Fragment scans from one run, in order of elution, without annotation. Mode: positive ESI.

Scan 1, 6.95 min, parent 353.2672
# MZ,Relative intensity
353.2673,999
351.7470,34
351.2650,46
338.3424,69
332.3059,57
331.3270,69
331.2982,134
325.0944,51
311.2622,38
293.1660,39
265.1647,36
237.2153,39
225.0279,36
187.1084,38
184.0746,44
162.1035,33
149.0926,36
148.0857,64
113.1346,39
100.0815,36
99.0669,56
77.0076,47

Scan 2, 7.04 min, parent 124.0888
# MZ,Relative intensity
124.0870,999
84.9622,45
84.0396,84
83.0634,34
77.0380,37

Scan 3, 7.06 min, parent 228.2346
# MZ,Relative intensity
228.2317,999
210.9432,64
168.0157,78
155.0272,67
146.9568,50
83.0779,67

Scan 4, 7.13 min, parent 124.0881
# MZ,Relative intensity
124.0876,999
120.9822,37
84.0444,27

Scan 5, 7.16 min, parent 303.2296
# MZ,Relative intensity
303.2285,999
300.1771,68
299.1006,38
297.8899,38
290.6809,72
259.1835,38
247.0907,38
235.1674,42
223.1732,46
217.9026,48
216.1029,32
193.1190,38
180.1046,68
174.0644,32
150.0393,32
123.1168,40
119.0860,54
109.0968,36

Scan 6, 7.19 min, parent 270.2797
# MZ,Relative intensity
270.2823,999
252.2294,60
252.0961,77
250.1432,49
243.1205,45
240.0038,72
230.1456,47
228.2308,147
209.0976,70
189.9947,43
185.0028,87
173.9825,47
171.0804,55
170.0693,43
169.0827,75
144.0960,51
133.1038,53
111.1133,43
101.0511,45
101.0380,45
83.0861,107
80.9480,40

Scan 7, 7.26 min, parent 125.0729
# MZ,Relative intensity
125.0697,999
112.0412,400
108.0415,189
107.0631,322
97.0712,378
84.9607,189
84.0460,211

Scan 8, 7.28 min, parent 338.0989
# MZ,Relative intensity
336.2150,516
331.0370,999
303.1982,773
296.1251,548
265.2436,645
223.0890,870
204.0274,548
85.1034,709
85.0324,966

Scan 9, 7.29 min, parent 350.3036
# MZ,Relative intensity
350.2997,999
329.1954,92
293.1091,59
253.1124,62
248.8130,59
221.0787,108
216.8932,65
182.0895,92
173.0179,68
151.0943,65
136.9321,55
133.9891,55
89.0603,89

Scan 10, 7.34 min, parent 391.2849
# MZ,Relative intensity
391.2821,999
389.1688,59
386.9688,70
380.7550,57
373.2744,108
363.2228,49
345.2038,62
307.1182,116
303.2219,49
260.0334,72
184.0714,64
145.0972,57
128.9526,95
119.0861,70
111.0399,72

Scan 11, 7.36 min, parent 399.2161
# MZ,Relative intensity
399.2105,889
397.3095,256
381.3345,231
380.3544,341
379.3148,219
342.2767,207
340.1103,305
311.2974,256
299.1394,341
285.1106,305
267.0892,244
212.2366,366
187.1497,390
116.9821,219
86.0306,195
85.0267,999
82.9510,426

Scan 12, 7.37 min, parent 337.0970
# MZ,Relative intensity
335.2468,999
314.0259,718
295.2339,531
295.2051,780
242.8499,718
207.0622,812
190.0831,718
113.0955,718

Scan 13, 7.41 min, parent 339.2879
# MZ,Relative intensity
339.2863,999
337.7840,16
337.2532,14
337.1053,332
337.0490,27
336.8808,12
325.2708,12
303.1982,13
300.2435,21
277.2779,14
273.1857,16
263.2315,12
251.2389,11
230.0998,10
214.1036,21
192.8277,15
185.1357,10
183.0938,12
162.1424,10
140.9751,14
140.0665,14
97.0962,18

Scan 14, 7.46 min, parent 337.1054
# MZ,Relative intensity
337.1078,999
335.3085,22
335.1533,21
335.0906,26
333.1508,32
331.2166,43
320.9403,20
313.2079,30
307.9284,26
297.1035,24
283.1524,24
279.1607,20
270.1460,21
257.2463,21
255.2700,22
254.8596,23
246.1539,28
228.0891,19
179.0750,26
166.8741,24
162.9992,26
111.1149,19

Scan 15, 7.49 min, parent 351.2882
# MZ,Relative intensity
351.2880,999
349.7061,16
349.1840,33
347.1854,15
346.1974,13
331.3004,20
317.2047,16
316.2731,15
305.1172,18
301.2158,12
265.1657,12
209.8945,21
207.0805,15
184.0762,15
153.0209,21
145.0175,13
90.9782,18

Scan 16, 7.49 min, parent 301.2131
# MZ,Relative intensity
301.2152,999
299.2640,59
299.1045,73
296.9265,56
285.1500,65
276.2662,256
276.2314,56
258.2535,467
257.2499,109
249.8621,68
246.9937,118
241.2406,56
240.2459,65
205.1864,65
200.0765,62
184.8842,53
180.9194,109
155.1842,68
155.1416,88
99.1163,65
89.0631,56
88.0410,94

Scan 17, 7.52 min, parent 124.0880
# MZ,Relative intensity
124.0867,999
84.0542,34
83.0594,72

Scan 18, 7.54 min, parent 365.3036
# MZ,Relative intensity
365.3010,999
363.2828,80
363.1795,75
344.0177,83
324.3246,49
323.9490,52
263.0753,70
184.9776,88
184.8917,93
165.9277,72
158.8780,70
121.0530,83
109.1004,54

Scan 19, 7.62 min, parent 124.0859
# MZ,Relative intensity
124.0869,999
123.9633,22
123.0904,39
123.0669,39
123.0339,19

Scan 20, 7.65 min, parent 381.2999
# MZ,Relative intensity
381.2958,999
379.3176,85
357.1999,196
353.8167,102
339.1799,88
339.1003,81
338.3452,301
254.1279,85
252.0855,81
244.9725,112
227.0540,98
190.9934,71
189.0061,71
188.9838,95
187.0105,119
184.0800,105
181.0220,98
179.0610,71
162.0855,81
149.1330,78
147.1132,71
85.1065,125

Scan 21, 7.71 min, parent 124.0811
# MZ,Relative intensity
115.9671,999
83.0642,841

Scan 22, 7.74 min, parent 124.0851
# MZ,Relative intensity
124.0864,999
115.9647,24
114.9510,17
83.0594,21

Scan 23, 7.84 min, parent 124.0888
# MZ,Relative intensity
124.0868,999
117.0119,35
116.9563,19
115.9661,27
107.0558,19
83.0573,24

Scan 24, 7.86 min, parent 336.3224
# MZ,Relative intensity
336.3262,999
321.3203,235
319.2998,277
303.8683,193
296.3279,193
296.1405,210
279.0667,277
277.2483,210
221.0855,185
195.0959,294
193.1594,210
191.1806,193
184.8871,227
177.1612,210
165.1696,269
156.1417,294
154.1019,176
139.0841,185
111.0732,176
95.0869,512
85.1034,294
80.9483,353

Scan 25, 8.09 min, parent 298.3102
# MZ,Relative intensity
298.3141,999
282.2812,56
275.2233,67
271.1496,59
261.1834,45
258.2578,47
256.8918,47
256.1506,75
252.8745,70
240.1219,75
210.0882,84
195.9500,73
195.1354,84
167.0902,67
143.1167,56
137.0982,70
136.1139,59
110.0623,75

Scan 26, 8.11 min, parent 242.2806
# MZ,Relative intensity
228.9002,761
213.7856,571
209.1059,476
199.0498,713
185.1556,547
184.8882,999
176.0453,452
162.9033,452
162.1151,547
158.0484,547
157.9669,404
111.0961,547

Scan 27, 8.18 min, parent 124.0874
# MZ,Relative intensity
124.0866,999
121.0055,13
116.9709,16
83.0488,11

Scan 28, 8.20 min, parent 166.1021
# MZ,Relative intensity
139.8985,152
137.0732,89
125.9796,72
125.0723,97
124.0878,999
122.0595,114
107.9666,114
107.0624,102
105.0329,85
85.0488,135

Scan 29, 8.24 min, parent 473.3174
# MZ,Relative intensity
471.3633,210
471.3304,210
443.9860,80
424.7483,114
418.2525,194
417.2526,705
417.1158,94
378.0349,137
365.2011,87
362.1992,481
361.1880,999
333.1281,90
306.1225,90
305.1317,468
305.0886,120
284.8169,77
249.0686,721
239.2379,77
184.8882,100
173.0416,80
134.0959,84
126.0708,74

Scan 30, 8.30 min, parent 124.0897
# MZ,Relative intensity
124.0867,999
116.9671,15
97.0742,8
84.0423,7
83.0612,26

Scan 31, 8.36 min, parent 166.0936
# MZ,Relative intensity
150.0182,87
149.0196,75
148.0800,75
125.0842,202
125.0564,119
124.0881,999
96.0582,95
85.0404,95
80.9457,79

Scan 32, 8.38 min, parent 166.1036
# MZ,Relative intensity
149.0690,60
148.0847,159
133.9726,101
125.0927,159
124.0863,999
123.0920,52
84.0540,66

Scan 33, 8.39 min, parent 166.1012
# MZ,Relative intensity
166.0984,999
149.0686,33
148.0872,43
125.0809,159
125.0541,43
124.0865,927
107.0570,37
84.0455,51
83.0596,89

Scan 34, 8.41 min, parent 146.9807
# MZ,Relative intensity
146.9839,231
145.0953,49
132.9633,64
130.0248,42
128.9663,69
123.9643,999
122.9604,44
105.0413,56
87.0191,47

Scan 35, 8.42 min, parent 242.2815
# MZ,Relative intensity
242.2809,999
213.1035,61
196.0861,81
188.1124,61
184.8913,56

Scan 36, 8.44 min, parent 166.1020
# MZ,Relative intensity
151.0154,239
150.0654,125
125.0913,348
125.0693,636
124.0855,999
122.0735,147
121.0637,98
84.0479,109
83.0615,152
82.0511,141

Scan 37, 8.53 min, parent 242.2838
# MZ,Relative intensity
242.2868,999
238.8724,83
233.8792,86
229.8940,59
225.0725,50
216.1230,59
196.9710,50
190.8594,65
184.8542,62
182.8961,56
175.9377,62
174.9909,50
157.0983,103
85.1027,71

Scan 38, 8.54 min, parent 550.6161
# MZ,Relative intensity
548.0546,210
547.6404,182
547.4611,265
546.3544,161
510.0189,196
494.4719,356
482.6941,182
403.9101,161
400.7510,182
349.2067,189
342.2201,203
313.2917,217
303.8273,189
298.3513,999
296.2530,286
295.7305,182
282.3202,175
191.8909,203
178.9771,154
156.0889,168
152.0060,182
90.9773,161

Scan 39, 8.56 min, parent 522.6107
# MZ,Relative intensity
520.5039,681
520.3250,568
519.8338,636
473.7395,749
469.8205,590
393.7981,545
388.8540,931
387.0789,545
320.8628,477
305.0755,568
265.2388,477
264.2579,500
254.2486,522
239.2410,681
216.9188,658
208.9180,545
200.9721,545
190.9058,999
184.0722,976
184.0324,590
162.8855,545
155.0097,477

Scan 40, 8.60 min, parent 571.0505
# MZ,Relative intensity
571.0565,999
568.5624,179
552.5633,75
537.2198,83
495.4027,75
424.7130,86
405.3810,86
369.8038,86
355.8664,83
300.2943,75
284.2654,81
273.1807,149
268.9379,72
239.9053,75
233.1731,78
228.8179,75
221.1611,134
164.0041,75
157.1020,83
119.0845,161
95.0876,78
81.0304,72

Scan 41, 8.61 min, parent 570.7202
# MZ,Relative intensity
570.7173,999
568.5728,173
505.7014,66
428.7566,56
428.0111,58
384.3657,52
322.2112,56
310.3160,52
305.8724,59
286.9860,61
283.2722,68
281.0458,58
260.1639,73
258.1942,58
233.1757,65
186.1273,52
175.1297,78
171.0128,68
168.1367,58
159.0806,59
152.0101,54
117.0913,66

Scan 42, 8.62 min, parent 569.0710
# MZ,Relative intensity
566.5770,313
529.1240,325
516.3356,361
487.3232,457
471.1598,301
442.3153,349
393.2656,409
370.8107,301
343.2451,385
312.2569,397
311.3168,337
310.3072,566
300.2923,433
293.1869,421
282.2825,349
281.2915,313
248.1665,313
242.8466,325
228.8092,349
225.1247,313
175.1321,999
127.0588,349

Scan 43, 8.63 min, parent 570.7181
# MZ,Relative intensity
570.7214,999
568.5709,89
568.5322,61
566.6069,37
526.7322,48
401.1158,28
400.2336,42
352.8062,57
324.8222,35
309.9574,33
300.2872,79
290.1557,27
244.1569,28
233.1685,43
203.1230,47
186.1269,114
175.1348,55
174.0743,37
163.0497,37
140.0701,35
117.0774,29
81.0299,28

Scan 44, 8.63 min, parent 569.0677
# MZ,Relative intensity
566.6506,434
566.5343,434
546.3812,453
501.5988,565
495.2875,471
320.9774,509
310.3152,717
308.9037,547
282.2853,547
273.1606,509
271.1313,490
264.1823,603
247.8367,641
244.1774,999
215.1457,471
188.9201,434
184.8778,509
175.1358,415
159.1305,528
133.0835,528
117.0882,943
90.9778,509

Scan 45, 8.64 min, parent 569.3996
# MZ,Relative intensity
566.5751,414
528.0003,343
527.7676,414
505.3196,333
505.1575,363
405.4158,353
343.8040,272
342.7752,303
331.2328,444
319.2190,454
310.3221,333
299.7737,293
284.2899,353
283.2419,282
282.2809,999
267.8486,484
244.1665,515
221.1381,303
212.0330,282
186.1210,717
184.8858,464
168.0371,333

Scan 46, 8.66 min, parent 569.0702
# MZ,Relative intensity
567.1832,484
565.5616,484
545.0027,609
498.2462,468
487.7942,624
446.7145,515
342.7733,515
317.8930,500
302.2121,452
300.2748,437
284.8084,999
283.2774,421
282.2767,671
228.8046,733
190.9076,624
190.0212,421
184.8935,811
175.1210,546
171.1089,421
151.1484,406
119.0692,406
81.0338,500

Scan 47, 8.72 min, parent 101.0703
# MZ,Relative intensity
101.0705,999
83.0858,42

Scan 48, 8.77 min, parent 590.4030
# MZ,Relative intensity
590.4011,999
588.5524,565
588.4614,35
588.3937,56
587.5503,740
576.5820,57
556.6057,28
532.9849,31
525.6849,38
411.8312,29
407.2015,28
394.2606,36
358.2744,28
354.7986,38
310.3129,48
304.3080,29
284.8126,46
264.2723,93
244.1775,29
212.1304,30
186.1269,33
139.0714,28

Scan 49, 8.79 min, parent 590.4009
# MZ,Relative intensity
590.4038,999
588.5546,463
588.3759,29
587.5501,932
587.4468,34
528.1083,34
380.2197,28
302.2089,30
301.1566,30
299.1351,34
282.2786,35
264.2644,46
233.1777,53
228.8124,39
215.1456,29
213.1149,32
186.1268,41
81.0312,60

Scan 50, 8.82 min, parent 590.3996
# MZ,Relative intensity
590.4044,959
588.5546,450
588.4077,38
587.5475,999
587.4724,79
576.5737,34
487.3216,30
352.8035,32
284.8096,40
273.1880,35
186.1221,67
176.1364,51
117.0899,48
81.0309,38

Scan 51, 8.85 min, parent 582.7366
# MZ,Relative intensity
563.3834,250
523.3732,191
487.3391,235
465.7628,309
402.7192,206
302.7118,235
291.2193,198
279.2126,235
273.1881,551
272.1765,220
271.1421,287
266.2685,220
264.2687,213
248.8581,264
247.8304,279
215.1393,242
156.0975,206
117.0892,999
115.0767,433
82.9423,184
81.0313,228
80.9488,455

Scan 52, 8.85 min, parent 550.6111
# MZ,Relative intensity
548.6122,100
547.5522,125
492.2957,113
384.7482,121
384.7224,190
352.8032,134
337.2046,121
326.3304,113
299.3573,164
298.3485,999
298.3131,164
296.3315,160
281.9876,164
280.2585,108
257.1585,113
223.1507,117
205.1951,104
204.1026,130
190.9018,91
171.0678,134
146.0534,113
124.9345,113

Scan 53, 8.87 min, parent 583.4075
# MZ,Relative intensity
581.4387,999
579.8965,470
574.5795,326
517.3756,326
447.2984,317
420.7983,336
369.7844,413
351.2321,461
336.9001,365
313.2064,307
299.1429,768
282.2731,298
266.8748,298
215.1376,701
209.1351,298
186.1213,807
184.8862,288
181.0872,288
175.1326,634
174.0670,422
150.9995,298
87.0446,288

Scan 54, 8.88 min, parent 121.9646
# MZ,Relative intensity
121.9629,999
119.5119,361
93.0745,255

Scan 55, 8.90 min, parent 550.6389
# MZ,Relative intensity
548.0435,177
547.3843,177
430.2709,190
384.9724,177
342.7777,177
306.0246,164
299.3495,196
298.3441,999
298.2744,171
296.3261,379
285.8193,202
282.2791,228
270.2025,177
269.7932,221
252.8806,183
249.1005,202
243.9410,171
216.9217,240
212.0087,164
184.8913,348
99.0437,152
82.0991,202

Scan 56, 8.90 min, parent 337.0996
# MZ,Relative intensity
335.1703,629
321.3015,703
310.8835,850
303.3180,999
292.1371,629
289.0031,592
277.1080,888
224.2746,740
195.0934,777
184.8907,850
153.0519,740

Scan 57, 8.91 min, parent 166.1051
# MZ,Relative intensity
148.0843,214
126.0985,67
126.0759,70
125.0766,159
124.0865,999
124.0560,58
123.0805,58
110.0690,63
81.0403,67

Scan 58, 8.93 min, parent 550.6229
# MZ,Relative intensity
550.6285,999
548.5530,13
548.4075,20
472.8030,20
450.2053,12
447.0239,12
446.7101,20
384.9817,14
301.3463,12
299.3540,28
298.3462,80
298.3046,14
297.3381,15
296.3180,13
278.9355,17
274.9423,16
216.9193,15
205.1576,14
190.8978,17
179.0701,14
153.0945,19
150.0973,18

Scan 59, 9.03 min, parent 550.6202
# MZ,Relative intensity
550.6273,999
548.4335,20
547.4272,13
535.5007,13
535.4570,16
534.5010,22
534.4688,14
466.1371,13
412.9979,17
318.1769,15
317.0100,13
316.2854,15
298.3441,76
262.2556,58
243.0319,14
190.9003,19
184.8873,22
161.0977,13
159.1375,13
119.0899,14
95.0842,13
90.9752,23

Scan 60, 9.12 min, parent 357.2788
# MZ,Relative intensity
357.2809,999
355.2789,575
355.2269,91
275.2067,75
262.1907,60
242.8459,86
222.9712,86
221.1522,70
215.1839,73
196.1429,75
190.9029,148
189.1620,73
187.1441,70
184.8901,101
175.1469,91
148.1203,78
147.1226,99
132.9857,73
128.1050,62
121.0953,83
115.9617,57
93.0726,57

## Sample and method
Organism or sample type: Homo sapiens
Acquired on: impact
Time: day 12
Clinical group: healthy
Material: feces
Extract: ethanol-water (9:1)
Method: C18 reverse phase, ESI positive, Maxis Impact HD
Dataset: Malawi Legume Study
Tags: Stool, metabolomics
MassIVE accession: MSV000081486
